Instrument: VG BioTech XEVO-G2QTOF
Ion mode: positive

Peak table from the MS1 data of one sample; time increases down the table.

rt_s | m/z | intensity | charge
3 | 158.004 | 2.7e2 | -
6 | 143.961 | 3.1e2 | -
8 | 128.951 | 2.8e2 | -
8 | 159.971 | 3.5e2 | -
9 | 186.957 | 6.0e2 | -
9 | 130.966 | 3.2e2 | -
9 | 143.959 | 2.9e2 | -
10 | 186.955 | 3.8e2 | -
11 | 176.972 | 2.7e2 | -
11 | 186.957 | 4.6e2 | -
12 | 130.967 | 3.6e2 | -
12 | 159.969 | 5.0e2 | -
12 | 158.003 | 3.4e2 | -
12 | 113.964 | 2.8e2 | -
14 | 159.967 | 3.9e2 | 1
16 | 135.944 | 3.0e2 | -
17 | 159.969 | 3.7e2 | -
17 | 113.964 | 3.2e2 | -
17 | 159.964 | 2.8e2 | 1
17 | 159.971 | 3.9e2 | -
17 | 186.961 | 3.7e2 | -
18 | 176.973 | 2.8e2 | -
18 | 186.955 | 5.4e2 | -
18 | 159.968 | 4.9e2 | -
19 | 158.003 | 3.5e2 | -
20 | 159.970 | 3.4e2 | -
20 | 135.945 | 2.8e2 | -
22 | 130.966 | 2.9e2 | -
23 | 130.966 | 3.4e2 | -
23 | 158.003 | 3.9e2 | -
24 | 186.958 | 5.2e2 | -
24 | 159.968 | 4.6e2 | 1
25 | 143.959 | 3.7e2 | -
26 | 159.968 | 5.2e2 | -
26 | 176.973 | 3.6e2 | -
26 | 113.964 | 2.6e2 | -
27 | 186.952 | 3.3e2 | -
28 | 158.004 | 3.7e2 | -
31 | 182.985 | 3.2e2 | -
32 | 157.999 | 2.8e2 | -
32 | 113.963 | 2.7e2 | -
32 | 135.945 | 2.8e2 | -
33 | 176.973 | 2.9e2 | -
34 | 186.958 | 4.7e2 | -
34 | 186.959 | 4.9e2 | -
35 | 143.959 | 3.1e2 | -
36 | 186.958 | 4.0e2 | -
37 | 159.967 | 4.1e2 | -
37 | 158.001 | 2.7e2 | -
37 | 159.970 | 5.0e2 | -
38 | 143.959 | 3.1e2 | -
39 | 186.956 | 5.9e2 | -
39 | 135.946 | 3.0e2 | -
40 | 128.950 | 3.4e2 | -
40 | 182.985 | 2.6e2 | -
41 | 130.967 | 4.5e2 | -
41 | 159.970 | 3.2e2 | -
42 | 129.139 | 4.3e2 | -
42 | 111.012 | 4.9e2 | -
42 | 129.019 | 3.8e2 | -
42 | 146.028 | 3.3e2 | -
42 | 187.058 | 2.7e2 | -
42 | 130.963 | 3.8e2 | -
42 | 218.984 | 3.0e2 | -
43 | 146.030 | 5.2e2 | -
43 | 312.917 | 3.9e2 | -
43 | 102.033 | 4.1e2 | -
43 | 269.952 | 3.1e2 | -
43 | 239.963 | 5.7e2 | -
43 | 414.876 | 3.3e2 | -
43 | 151.949 | 3.0e2 | -
43 | 243.999 | 2.7e2 | -
43 | 153.947 | 3.0e2 | -
43 | 183.964 | 5.2e2 | -
43 | 105.003 | 4.5e2 | -
43 | 102.036 | 2.9e2 | -
43 | 312.920 | 6.2e2 | -
43 | 255.943 | 3.1e2 | -
43 | 153.033 | 6.6e2 | -
43 | 263.932 | 5.4e2 | -
43 | 413.868 | 3.2e2 | -
44 | 426.901 | 5.3e2 | -
44 | 328.902 | 3.2e2 | -
44 | 268.948 | 5.3e2 | -
44 | 217.951 | 2.7e2 | -
44 | 540.881 | 2.7e2 | -
44 | 132.131 | 4.2e2 | -
44 | 383.931 | 3.2e2 | -
44 | 269.948 | 3.1e2 | -
44 | 218.981 | 3.9e2 | -
44 | 265.931 | 3.6e2 | -
44 | 102.033 | 3.0e2 | -
44 | 267.930 | 3.7e2 | -
44 | 410.925 | 3.0e2 | -
44 | 428.903 | 3.1e2 | -
44 | 149.952 | 6.4e2 | -
44 | 398.906 | 5.7e2 | -
44 | 141.960 | 5.2e2 | -
44 | 426.908 | 4.3e2 | -
44 | 382.928 | 4.2e2 | -
